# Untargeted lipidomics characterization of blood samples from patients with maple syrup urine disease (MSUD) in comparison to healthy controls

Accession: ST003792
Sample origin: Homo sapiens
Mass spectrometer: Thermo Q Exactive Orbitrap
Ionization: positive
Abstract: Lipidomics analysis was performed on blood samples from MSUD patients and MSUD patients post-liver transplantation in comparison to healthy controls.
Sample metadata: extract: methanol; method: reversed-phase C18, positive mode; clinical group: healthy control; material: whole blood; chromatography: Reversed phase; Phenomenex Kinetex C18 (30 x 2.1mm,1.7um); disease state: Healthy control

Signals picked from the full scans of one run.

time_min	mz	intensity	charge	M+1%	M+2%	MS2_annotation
2.53	130.159	6.5e5	1	11	-
2.53	858.631	6.1e5	1	50	-
2.53	828.609	6.0e5	1	48	19
2.53	433.331	5.3e5	1	30	-
2.53	986.649	4.3e5	-	-	-
2.55	701.559	3.4e7	1	44	-	SM 34:2;O2, C39H77N2O6P [M+H]+
2.55	825.647	2.5e6	1	55	-
2.55	714.506	7.4e5	1	44	-
2.55	854.575	5.8e5	-	-	-	C43H85NO13P+
2.55	800.634	4.0e5	-	-	-
2.57	829.677	6.6e6	1	53	16
2.57	836.543	4.2e6	1	53	-
2.57	804.608	2.7e6	1	45	13
2.57	690.507	2.3e6	-	-	-
2.57	762.528	2.1e6	-	-	-	PS 34:1, C40H76NO10P [M+H]+
2.57	705.525	6.1e5	-	-	-
2.57	575.503	4.6e5	-	-	-
2.59	689.559	3.3e7	1	43	-
2.59	904.590	5.3e6	1	53	17
2.59	627.534	2.1e6	-	-	-
2.59	721.584	1.4e6	1	42	-
2.59	754.537	1.2e6	1	49	-
2.59	429.372	9.9e5	-	-	-	C29H49O2+
2.59	880.590	9.8e5	1	55	-	PI 36:2, C45H83O13P [M+NH4]+
2.59	716.522	5.7e5	1	42	-	PE 34:2, C39H74NO8P [M+H]+
2.59	603.534	4.1e5	1	45	-
2.62	812.543	2.9e7	1	50	14
2.62	827.662	1.0e7	1	53	-
2.62	730.537	6.3e6	1	41	11	C40H77NO8P+
2.62	788.543	4.3e6	1	47	-	PS 36:2, C42H78NO10P [M+H]+
2.62	447.347	3.1e6	1	32	6
2.62	719.569	2.3e6	1	42	-
2.62	727.574	7.7e5	1	53	-	SM 36:3;O2, C41H79N2O6P [M+H]+
2.64	838.557	2.9e6	1	52	-
2.64	425.362	1.4e6	1	26	-	DINCH, C26H48O4 [M+H]+
2.64	715.574	1.2e6	-	-	-	SM 35:2;O2, C40H79N2O6P [M+H]+
2.64	830.568	7.7e5	1	55	-
2.66	756.553	1.1e7	1	47	-
2.66	780.553	7.5e6	1	46	-
2.66	692.522	4.1e6	1	42	-
2.66	577.518	1.1e6	1	42	17
2.66	385.346	7.2e5	1	33	-
2.68	703.574	2.7e8	1	44	-
2.68	862.624	4.2e6	-	-	-
2.68	744.553	3.3e6	1	43	-	C41H79NO8P+
2.68	725.555	2.1e6	-	-	-
2.70	790.558	1.7e7	1	47	-
2.70	706.537	9.1e6	1	42	11	PC 30:0, C38H76NO8P [M+H]+
2.70	462.146	7.0e6	1	39	22
2.70	840.573	4.3e6	1	51	17
2.70	445.119	2.7e6	-	-	-
2.70	776.580	1.0e6	1	38	-
2.70	719.540	6.5e5	-	-	-
2.72	732.553	9.4e7	1	45	-
2.72	806.568	5.2e7	1	52	-
2.72	729.589	3.2e7	1	49	-	SM 36:2;O2, C41H81N2O6P [M+H]+
2.72	369.351	3.4e6	1	27	-
2.72	840.621	3.0e6	1	49	-
2.72	832.584	2.8e6	1	58	-
2.72	770.567	2.5e6	1	56	-
2.72	708.599	8.0e5	-	-	-
2.72	816.573	7.5e5	1	57	-
2.72	794.565	7.0e5	1	51	-
2.72	755.605	7.0e5	-	-	-
2.72	616.176	6.5e5	-	-	-
2.72	855.694	6.4e5	1	67	-
2.72	1461.135	6.0e5	-	-	-
2.72	714.506	5.7e5	1	46	-
2.74	758.568	6.5e8	1	47	-
2.74	782.568	1.7e8	1	49	-
2.74	717.590	1.4e7	1	42	11	C40H82N2O6P+
2.74	816.621	5.3e6	1	52	-
2.74	720.553	4.4e6	1	46	14
2.74	764.521	2.4e6	1	58	-
2.74	700.571	1.4e6	-	-	-	HexCer 34:1;O2, C40H77NO8 [M+H]+
2.74	189.640	1.0e6	-	-	-
2.74	804.548	7.3e5	1	41	-
2.76	690.506	1.9e6	-	-	-
2.76	936.749	5.8e5	1	50	23
2.78	784.583	1.0e8	1	49	-
2.78	716.522	1.8e7	1	43	-
2.78	740.522	1.5e7	1	45	-	C41H75NO8P+
2.78	746.568	1.1e7	1	46	-
2.78	677.549	1.3e6	1	49	-
2.78	743.606	6.5e5	-	-	-	SM 37:2;O2, C42H83N2O6P [M+H]+
2.78	605.549	5.4e5	-	-	-
2.81	731.605	7.7e7	1	46	12
2.81	772.583	1.5e7	1	48	-
2.81	766.573	9.9e6	1	49	-
2.81	742.536	8.6e6	1	46	-
2.81	766.537	6.4e6	1	48	-
2.81	796.583	3.7e6	1	53	-	C45H83NO8P+
2.81	792.588	1.9e6	1	52	-	PC O-38:6, C46H82NO7P [M+H]+
2.81	756.550	1.4e6	-	-	-
2.81	383.330	1.2e6	-	-	-
2.81	695.561	8.9e5	1	48	-
2.81	693.544	8.3e5	-	-	-
2.83	734.568	1.1e8	1	45	11
2.83	768.588	1.3e7	1	50	25
2.83	742.573	7.1e6	1	45	-
2.83	748.527	1.3e6	1	47	-
2.85	760.584	4.6e8	1	47	13	C42H82NO8P [M+H]+
2.85	724.527	1.1e7	1	48	17
2.85	536.165	1.1e7	1	49	30
2.85	834.599	8.8e6	1	50	-
2.85	757.621	7.7e6	1	51	-	SM 38:2;O2, C43H85N2O6P [M+H]+
2.85	794.604	6.7e6	1	51	-
2.85	692.522	1.8e6	-	-	-
2.85	818.637	1.2e6	1	59	-
2.87	810.599	7.0e7	1	50	-
2.87	750.542	5.7e6	1	46	-
2.87	748.584	4.4e6	1	51	14
2.87	783.636	2.8e6	1	57	-	C45H87N2O6P [M+H]+
2.87	1478.113	2.7e6	-	-	-
2.87	1437.070	1.1e6	-	-	-
2.87	1480.121	1.1e6	1	38	-
2.87	832.583	5.0e5	-	-	-
2.87	780.589	4.7e5	-	-	-
2.89	786.599	2.4e8	1	49	13	C44H85NO8P+
2.89	718.538	5.0e7	1	44	-
2.89	836.615	5.0e6	1	52	-
2.89	809.652	4.2e6	1	41	-
2.89	745.621	2.9e6	-	-	-	SM 37:1;O2, C42H85N2O6P [M+H]+
2.89	844.653	1.4e6	-	-	-
2.89	792.553	1.1e6	1	43	-
2.89	824.556	8.9e5	-	-	-	C44H84KNO8P+
2.89	577.517	8.2e5	-	-	-	C37H69O4+
2.89	754.596	5.5e5	-	-	-
2.91	812.614	5.2e7	1	50	-	PC 38:3, C46H86NO8P [M+H]+
2.91	768.553	2.5e7	1	47	13
2.91	744.553	2.4e7	1	45	-
2.91	720.589	1.9e7	-	-	-	PC O-32:0, C40H82NO7P [M+H]+
2.91	774.600	1.7e7	1	49	13
2.91	744.589	1.2e7	1	48	-
2.91	794.568	1.8e6	1	52	-
2.91	738.543	1.8e6	-	-	-	C42H77NO7P+
2.91	771.638	1.6e6	-	-	-	SM 39:2;O2, C44H87N2O6P [M+H]+
2.91	827.663	9.6e5	-	-	-
2.91	824.612	4.2e5	-	-	-
2.93	746.605	2.4e7	1	48	-
2.93	763.603	2.4e7	1	26	5
2.93	1311.850	3.5e6	1	72	-
2.93	776.558	3.3e6	1	54	-
2.93	732.554	2.1e6	1	55	-	C40H79NO8P+
2.93	800.615	1.9e6	-	-	-	C45H87NO8P+
2.93	820.620	9.5e5	1	45	-
2.95	788.615	1.8e8	1	49	13	C44H87NO8P+
2.95	785.652	5.2e7	1	49	-
2.95	759.637	3.3e7	1	49	-	SM 38:1;O2, C43H87N2O6P [M+H]+
2.95	752.558	2.9e7	1	47	18
2.95	702.542	1.1e7	1	43	-
2.95	796.620	8.6e6	1	48	18
2.95	772.620	6.7e6	1	46	-	PC O-36:2, C44H86NO7P [M+H]+
2.95	838.630	4.4e6	1	52	15
2.95	1337.866	4.3e6	1	79	-
2.95	822.634	1.5e6	1	44	-
2.95	734.605	8.5e5	1	46	-	PC O-33:0, C41H84NO7P [M+H]+
2.95	826.571	6.8e5	-	-	-
2.95	758.604	4.5e5	-	-	-
2.97	811.667	9.8e7	1	54	-	SM 42:3;O2, C47H91N2O6P [M+H]+
2.97	814.626	7.8e6	1	47	13
2.97	728.558	5.4e6	1	43	-
2.97	778.573	5.1e6	1	54	-
2.97	846.668	2.1e6	-	-	-
2.97	610.184	1.7e6	1	57	-
2.97	677.550	1.7e6	1	51	-
2.97	807.634	4.3e5	-	-	-
2.97	608.524	4.2e5	-	-	-
2.99	746.569	2.9e7	1	46	12
2.99	773.653	1.3e7	-	-	-
2.99	831.694	3.9e6	1	47	-
2.99	796.584	2.2e6	1	52	-	C45H83NO8P+
2.99	532.439	2.1e6	-	-	-
2.99	772.584	1.2e6	-	-	-
2.99	716.558	1.2e6	-	-	-
2.99	1134.787	1.0e6	1	58	-
2.99	515.412	9.3e5	1	26	-
2.99	634.540	8.6e5	-	-	-
2.99	766.575	6.8e5	1	57	-
2.99	838.686	6.5e5	-	-	-
2.99	777.618	6.1e5	-	-	-
2.99	550.217	5.5e5	1	39	-
2.99	848.649	4.7e5	-	-	-
2.99	1108.771	4.0e5	1	76	-
3.01	799.668	3.3e7	1	51	-	C46H91N2O6P [M+H]+
3.01	748.621	1.6e7	1	47	12	PC O-34:0, C42H86NO7P [M+H]+
3.01	663.453	5.9e6	-	-	-
3.01	680.479	3.9e6	1	51	-
3.01	721.506	3.2e6	-	-	-
3.01	829.678	2.2e6	1	57	-
3.01	714.603	2.2e6	1	48	26
3.01	367.336	2.0e6	1	33	-
3.01	825.683	1.9e6	-	-	-	C48H94N2O6P+
3.01	383.330	1.7e6	1	31	-
3.01	679.565	1.7e6	1	48	14
3.01	712.586	1.3e6	1	51	-
3.01	920.753	1.0e6	1	65	-
3.01	918.736	7.1e5	1	56	-
3.01	803.664	6.9e5	1	66	-
3.01	803.632	6.2e5	-	-	-
3.01	946.769	6.0e5	1	57	-
3.01	821.650	4.6e5	-	-	-
3.01	550.628	4.6e5	-	-	-
3.01	756.634	4.5e5	-	-	-
3.03	780.589	8.4e6	1	53	21
3.03	1339.881	7.7e6	1	76	34
3.03	774.634	6.6e6	1	48	-
3.03	1356.908	4.3e6	1	72	34
3.03	972.733	4.1e6	1	61	-
3.03	610.540	2.7e6	1	42	-
3.03	824.650	1.4e6	1	46	-
3.03	264.268	6.6e5	1	24	-
3.05	813.683	3.9e8	1	53	-	SM 42:2;O2, C47H93N2O6P [M+H]+
3.05	787.668	1.8e8	1	51	14
3.05	730.573	8.9e6	1	49	16
3.05	184.073	3.7e6	1	6	-	C5H15NO4P+
3.05	835.665	3.2e6	1	54	-
3.05	816.646	2.5e6	1	52	-
3.05	558.488	1.7e6	1	39	-
3.05	871.737	1.6e6	1	68	-
3.05	850.667	1.5e6	1	46	-	PC O-42:5, C50H92NO7P [M+H]+
3.05	809.649	1.2e6	-	-	-
3.05	684.202	1.1e6	-	-	-
3.05	685.201	8.2e5	-	-	-
3.05	845.721	6.1e5	-	-	-
3.05	203.418	5.8e5	-	-	-
3.05	738.599	5.2e5	1	50	-
3.05	185.057	5.1e5	-	-	-
3.05	159.042	5.1e5	-	-	-
3.08	565.566	1.9e7	1	38	-
3.08	839.699	1.0e7	1	57	-	SM 44:3;O2, C49H95N2O6P [M+H]+
3.08	1136.801	2.3e6	1	62	-
3.08	636.555	2.1e6	1	51	-
3.08	826.665	1.3e6	-	-	-
3.08	876.683	1.1e6	1	62	-	PC O-44:6, C52H94NO7P [M+H]+
3.08	851.638	1.1e6	1	40	-	C47H93KN2O6P+
3.08	756.589	8.4e5	1	48	-
3.08	806.604	7.5e5	-	-	-
3.08	842.661	5.2e5	-	-	-	PC 40:2, C48H92NO8P [M+H]+
3.10	801.684	5.5e7	1	52	15
3.10	827.699	9.6e6	-	-	-
3.10	624.236	2.5e6	1	49	35
3.10	833.708	1.8e6	1	48	-
3.10	852.683	8.4e5	1	46	-
3.12	974.749	8.1e6	1	61	-
3.12	613.559	3.3e6	-	-	-
3.12	831.694	2.5e6	1	52	-	C47H96N2O7P+
3.12	776.652	1.9e6	1	47	-
3.12	577.519	1.9e6	-	-	-
3.12	1367.913	8.6e5	-	-	-
3.12	339.289	8.0e5	-	-	-
3.12	764.639	7.2e5	1	58	-
3.12	313.273	6.4e5	-	-	-
3.12	808.620	5.0e5	-	-	-
3.12	850.711	4.5e5	1	67	-
3.14	646.612	4.8e6	1	49	-	Cer 42:3;O2, C42H79NO3 [M+H]+
3.14	639.574	1.8e6	-	-	-
3.14	758.605	1.0e6	-	-	-
3.14	758.222	6.9e5	-	-	-
3.14	922.767	4.1e5	1	56	-
3.16	815.699	3.9e8	1	53	15
3.16	841.714	1.8e7	1	56	-	SM 44:2;O2, C49H97N2O6P [M+H]+
3.16	837.681	4.2e6	1	51	-
3.16	873.752	2.2e6	1	56	-
3.16	878.698	1.9e6	1	60	22
3.16	854.698	1.6e6	1	56	-	PC O-42:3, C50H96NO7P [M+H]+
3.16	853.653	1.3e6	-	-	-
3.16	816.782	1.2e6	-	-	-
3.16	784.620	5.9e5	-	-	-
3.18	698.254	5.1e6	1	60	45
3.18	663.571	3.4e6	1	46	12
3.18	634.613	1.5e6	-	-	-	Cer 41:2;O2, C41H79NO3 [M+H]+
3.18	295.227	1.2e6	1	17	-	C18H31O3+
3.18	277.216	6.9e5	1	20	-
3.18	870.692	5.6e5	-	-	-	PC 42:2, C50H96NO8P [M+H]+
3.18	852.729	5.0e5	-	-	-
3.20	698.608	3.4e7	1	48	12
3.20	829.715	1.8e7	1	55	15
3.20	369.351	1.8e7	1	29	4
3.20	696.592	9.0e6	1	51	-
3.20	904.759	5.5e6	1	61	-
3.20	739.634	4.7e6	1	54	15
3.20	878.743	3.4e6	1	53	-
3.20	293.211	2.8e6	-	-	-
3.20	679.566	2.4e6	1	47	27
3.20	768.687	2.2e6	1	59	14
3.20	737.619	1.6e6	1	53	-
3.20	703.564	1.5e6	1	43	14
3.20	311.221	1.5e6	-	-	-
3.20	719.537	1.2e6	1	45	-
3.20	782.703	9.3e5	1	52	-
3.20	722.607	7.8e5	1	54	-
3.20	792.670	6.6e5	-	-	-
3.20	645.561	6.0e5	1	42	-
3.20	754.672	5.1e5	-	-	-
3.22	648.629	3.7e7	1	47	-
3.22	622.613	1.1e7	1	44	-	Cer 40:1;O2, C40H79NO3 [M+H]+
3.22	630.618	8.8e6	-	-	-	Cer 42:2;O2, C42H81NO3 [M+H-H2O]+
3.22	930.774	1.4e6	1	67	-
3.22	876.727	1.3e6	1	53	-
3.22	804.683	1.0e6	-	-	-	PC O-38:0, C46H94NO7P [M+H]+
3.22	264.268	6.9e5	-	-	-
3.22	945.787	6.0e5	-	-	-
3.22	892.759	4.7e5	1	56	-
3.22	786.637	4.4e5	-	-	-
3.22	724.623	4.1e5	1	45	-
3.24	843.731	3.4e7	1	53	16
3.24	772.273	5.4e6	1	75	58
3.24	880.758	2.3e6	1	60	18
3.24	902.743	1.7e6	1	59	-
3.24	666.639	1.6e6	1	47	-
3.24	872.707	1.5e6	-	-	-
3.24	668.654	1.1e6	-	-	-
3.24	857.717	8.3e5	-	-	-
3.24	928.758	5.3e5	1	65	-
3.27	906.774	1.2e7	1	62	19
3.27	932.789	3.6e6	1	66	-
3.27	636.629	3.4e6	-	-	-	Cer 41:1;O2, C41H81NO3 [M+H]+
3.27	766.671	1.2e6	1	57	-
3.27	947.803	1.0e6	-	-	-
3.27	911.728	5.9e5	-	-	-
3.27	976.854	5.1e5	-	-	-
3.27	780.687	5.1e5	1	54	-
3.27	927.703	4.5e5	-	-	-
3.29	984.797	9.2e5	-	-	-
3.29	836.733	7.6e5	1	57	-
3.31	650.644	2.6e7	1	46	-
3.31	632.634	6.9e6	1	47	-	Cer 42:1;O2, C42H83NO3 [M+H-H2O]+
3.31	676.660	2.0e6	1	50	-
3.31	654.582	1.1e6	1	54	-
3.31	834.718	9.8e5	1	50	-
3.31	737.749	9.7e5	-	-	-
3.31	672.626	9.5e5	1	48	-
3.31	853.728	6.9e5	1	42	-
3.31	751.764	6.2e5	-	-	-
3.31	738.676	5.8e5	1	49	-
3.31	920.790	4.1e5	1	90	-
3.31	827.710	4.0e5	-	-	-
3.33	369.352	2.1e7	1	29	4	C27H45+
3.33	367.336	1.2e7	1	30	-
3.33	647.576	5.1e6	1	48	-
3.33	860.734	2.0e6	1	62	-
3.33	934.804	1.9e6	1	58	21
3.33	874.723	1.4e6	-	-	-
3.33	664.660	1.3e6	1	51	-
3.33	664.602	1.2e6	-	-	-	CE 18:3, C45H74O2 [M+NH4]+
3.33	687.569	9.8e5	-	-	-
3.33	279.232	8.6e5	-	-	-
3.33	900.738	7.2e5	-	-	-	PC 44:1, C52H102NO8P [M+H]+
3.33	858.724	7.0e5	1	62	-
3.33	869.721	6.7e5	1	60	-
3.33	838.747	6.0e5	1	56	-
3.33	1346.180	4.2e5	1	94	70
3.35	663.571	2.1e7	1	49	16
3.35	890.780	8.7e6	1	61	-	C55H104NO7+
3.35	750.676	6.8e6	1	56	-
3.35	295.227	6.2e6	-	-	-
3.35	764.691	5.0e6	-	-	-
3.35	277.216	4.5e6	-	-	-	C18H29O2+
3.35	864.764	3.6e6	1	57	-
3.35	721.624	2.8e6	-	-	-
3.35	886.749	2.4e6	1	59	-
3.35	855.743	1.9e6	-	-	-
3.35	680.597	1.2e6	1	55	-
3.35	912.765	8.4e5	1	53	-	C55H103NNaO7+
3.35	685.553	6.6e5	1	54	-
3.35	895.736	4.5e5	1	73	-
3.37	383.331	2.4e7	1	30	4
3.37	862.749	3.2e6	1	61	-
3.37	678.676	2.2e6	1	45	-	Cer 44:1;O2, C44H87NO3 [M+H]+
3.37	636.665	2.0e6	-	-	-
3.37	297.242	1.9e6	-	-	-	C18H33O3+
3.37	766.704	1.5e6	1	58	23
3.37	723.639	9.1e5	1	54	-
3.37	660.665	5.1e5	-	-	-
3.37	667.595	4.6e5	1	39	-
3.37	845.722	4.3e5	1	53	-
3.37	878.781	4.1e5	1	52	29
3.39	888.765	6.1e6	1	62	-
3.39	892.793	5.2e6	1	58	19
3.39	914.780	1.5e6	1	67	-
3.39	871.737	1.4e6	1	57	29
3.39	958.845	7.9e5	1	63	-
3.39	929.791	6.3e5	-	-	-
3.39	972.858	5.9e5	1	60	-
3.39	857.756	5.5e5	-	-	-
3.39	897.751	5.0e5	1	60	-
3.41	682.613	4.4e6	1	50	-
3.41	918.810	2.6e6	1	57	25
3.41	960.859	5.9e5	1	56	25
3.41	931.810	5.9e5	-	-	-
3.44	916.795	2.3e6	1	62	-
3.44	790.692	1.5e6	1	55	-	TG 46:3, C49H88O6 [M+NH4]+
3.44	726.659	4.5e5	-	-	-
3.46	817.710	1.2e6	-	-	-
3.46	778.692	4.6e5	1	53	-
3.48	792.707	1.1e7	1	55	-
3.48	766.691	8.8e6	1	51	-	C47H92NO6+
3.48	868.738	3.1e6	-	-	-	TG 52:6, C55H94O6 [M+NH4]+
3.48	842.723	2.3e6	1	65	-
